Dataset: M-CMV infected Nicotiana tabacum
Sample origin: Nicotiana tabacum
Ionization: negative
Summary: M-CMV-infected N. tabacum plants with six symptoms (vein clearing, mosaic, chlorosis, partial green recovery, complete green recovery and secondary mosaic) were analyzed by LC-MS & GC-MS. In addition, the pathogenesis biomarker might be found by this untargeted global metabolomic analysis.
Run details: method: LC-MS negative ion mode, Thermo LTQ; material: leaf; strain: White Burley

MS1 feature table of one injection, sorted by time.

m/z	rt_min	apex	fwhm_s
503.5	4.73	1.7e3	4
371.0	4.73	9.8e2	6
683.6	4.73	9.8e2	5
673.9	4.73	6.7e2	5
714.6	4.74	9.6e2	5
301.2	4.74	6.4e2	10
491.4	4.74	6.1e2	17
634.5	4.74	5.1e2	5
637.2	4.74	4.9e2	2
270.3	4.74	2.3e3	2
94.1	4.74	1.8e3	186
567.2	4.74	1.3e3	2
723.3	4.74	1.2e3	3
261.3	4.74	1.1e3	3
266.6	4.74	7.6e2	5
421.1	4.74	7.3e2	5
461.1	4.74	6.1e2	3
672.7	4.74	5.7e2	4
639.0	4.74	5.4e2	9
707.2	4.74	5.3e2	2
568.7	4.75	2.6e3	3
328.4	4.75	1.3e3	7
398.7	4.75	1.2e3	3
609.3	4.75	1.1e3	2
347.2	4.75	9.9e2	3
388.9	4.75	9.5e2	3
519.5	4.75	7.8e2	5
653.4	4.75	7.7e2	2
346.2	4.75	7.5e2	3
391.0	4.75	6.5e2	7
792.9	4.75	6.3e2	3
412.9	4.75	5.7e2	6
460.1	4.75	5.7e2	3
643.1	4.75	5.7e2	5
435.2	4.75	5.5e2	8
407.1	4.75	5.4e2	14
456.4	4.75	5.3e2	2
794.0	4.75	5.2e2	4
618.6	4.75	5.1e2	7
724.8	4.75	5.0e2	6
936.8	4.75	4.9e2	4
397.3	4.76	8.5e2	9
570.1	4.76	7.3e2	4
682.4	4.76	7.1e2	4
753.0	4.76	6.2e2	5
633.0	4.76	6.1e2	7
604.2	4.76	5.7e2	4
591.0	4.76	5.6e2	2
624.3	4.76	5.1e2	5
343.4	4.77	3.5e3	2
880.9	4.77	2.6e3	4
287.1	4.77	5.7e2	4
473.2	4.77	5.1e2	10
625.5	4.77	4.8e2	3
629.1	4.78	9.9e2	8
479.5	4.78	6.8e2	8
306.1	4.78	6.7e2	4
657.6	4.78	6.1e2	5
495.1	4.78	5.5e2	3
354.2	4.78	4.9e2	4
655.5	4.78	9.4e2	3
480.3	4.78	8.3e2	6
608.7	4.78	7.9e2	5
479.1	4.78	7.2e2	5
485.5	4.78	6.1e2	8
659.2	4.78	5.5e2	10
334.6	4.79	1.3e3	16
120.1	4.79	1.3e3	70
379.0	4.79	9.1e2	13
709.5	4.79	9.0e2	4
206.3	4.79	7.3e2	2
710.6	4.79	7.3e2	4
593.2	4.79	6.6e2	5
728.7	4.79	5.7e2	5
565.2	4.79	5.2e2	3
703.6	4.79	5.0e2	4
746.4	4.79	5.0e2	6
596.3	4.79	5.0e2	9
423.3	4.80	1.6e3	2
82.5	4.80	9.4e2	4
561.3	4.80	8.4e2	9
549.0	4.80	6.7e2	8
707.5	4.80	6.5e2	3
713.0	4.80	6.4e2	2
425.2	4.80	5.9e2	3
718.4	4.80	5.9e2	5
548.4	4.80	5.8e2	5
587.2	4.81	6.1e2	3
789.2	4.81	5.2e2	7
370.4	4.82	6.6e2	3
416.8	4.82	5.9e2	3
815.4	4.82	5.7e2	4
731.0	4.82	5.1e2	13
508.4	4.83	2.5e3	2
575.3	4.83	1.7e3	2
647.5	4.83	1.4e3	4
563.3	4.83	9.3e2	3
485.0	4.83	9.2e2	7
342.7	4.83	8.6e2	7
330.6	4.83	7.4e2	3
589.4	4.83	5.1e2	2
491.1	4.83	7.1e2	8
643.5	4.83	6.1e2	7
469.3	4.83	5.4e2	4
429.1	4.83	5.0e2	5
383.3	4.84	2.9e3	2
571.1	4.84	1.7e3	2
371.2	4.84	1.3e3	8
272.4	4.84	8.5e2	4
252.3	4.84	7.4e2	5
468.9	4.84	7.1e2	9
622.6	4.84	6.3e2	3
477.5	4.84	5.3e2	6
550.4	4.84	5.1e2	5
629.4	4.85	2.8e3	2
282.7	4.85	2.0e3	4
615.1	4.85	1.3e3	2
665.4	4.85	1.0e3	4
697.0	4.85	9.2e2	3
539.4	4.85	7.2e2	6
409.1	4.85	5.6e2	11
381.0	4.86	3.1e3	3
291.2	4.86	1.4e3	2
400.3	4.86	7.1e2	8
230.0	4.86	6.8e2	54
378.3	4.86	6.5e2	8
374.4	4.86	6.4e2	3
352.6	4.86	6.4e2	8
742.3	4.86	6.3e2	5
419.1	4.86	6.3e2	4
402.9	4.86	5.8e2	7
304.5	4.86	5.4e2	4
645.4	4.87	1.2e3	8
353.2	4.87	9.1e2	7
465.2	4.87	8.8e2	5
681.2	4.87	7.3e2	9
683.3	4.87	6.2e2	6
497.1	4.87	3.0e3	2
482.6	4.87	1.6e3	9
834.5	4.87	1.4e3	5
286.8	4.87	1.2e3	9
413.2	4.87	1.1e3	3
372.4	4.87	9.2e2	7
620.8	4.87	8.4e2	6
266.1	4.87	6.2e2	6
562.6	4.87	6.1e2	12
320.5	4.87	6.0e2	8
340.5	4.87	5.4e2	3
551.1	4.87	5.2e2	8
599.1	4.87	5.1e2	11
521.4	4.88	2.1e3	4
619.3	4.88	9.5e2	8
589.0	4.88	9.1e2	2
670.8	4.88	8.1e2	14
426.2	4.88	6.7e2	2
610.8	4.88	6.0e2	5
351.2	4.88	5.4e2	6
507.3	4.88	5.2e2	6
793.5	4.89	1.2e3	5
427.3	4.89	9.9e2	2
330.3	4.89	6.8e2	9
733.1	4.89	6.1e2	11
753.7	4.89	5.0e2	4
796.7	4.89	4.9e2	5
394.1	4.89	4.8e2	12
639.3	4.89	4.8e2	6
647.5	4.90	3.2e3	2
325.3	4.90	3.2e3	2
379.9	4.90	2.7e3	3
382.2	4.90	2.0e3	3
719.4	4.90	1.3e3	2
734.7	4.90	7.1e2	10
717.2	4.90	6.4e2	12
473.3	4.90	6.2e2	12
384.5	4.90	5.2e2	3
449.2	4.90	4.9e2	19
315.2	4.91	3.0e3	2
859.8	4.91	7.8e2	1
268.5	4.91	7.4e2	4
601.3	4.91	6.0e2	5
693.0	4.91	5.8e2	8
201.1	4.92	1.7e3	2
859.1	4.92	8.7e2	9
547.3	4.92	8.0e2	14
689.5	4.92	7.4e2	7
703.5	4.92	6.1e2	8
679.9	4.92	4.8e2	4
668.6	4.92	2.1e3	5
462.8	4.92	1.0e3	3
364.6	4.92	7.3e2	11
495.3	4.92	6.3e2	4
737.4	4.92	5.3e2	4
548.5	4.92	5.0e2	6
307.2	4.93	1.9e3	2
684.6	4.93	1.6e3	3
440.4	4.93	1.3e3	4
525.3	4.93	8.9e2	7
434.5	4.93	7.7e2	8
502.5	4.93	7.6e2	7
731.2	4.93	6.2e2	6
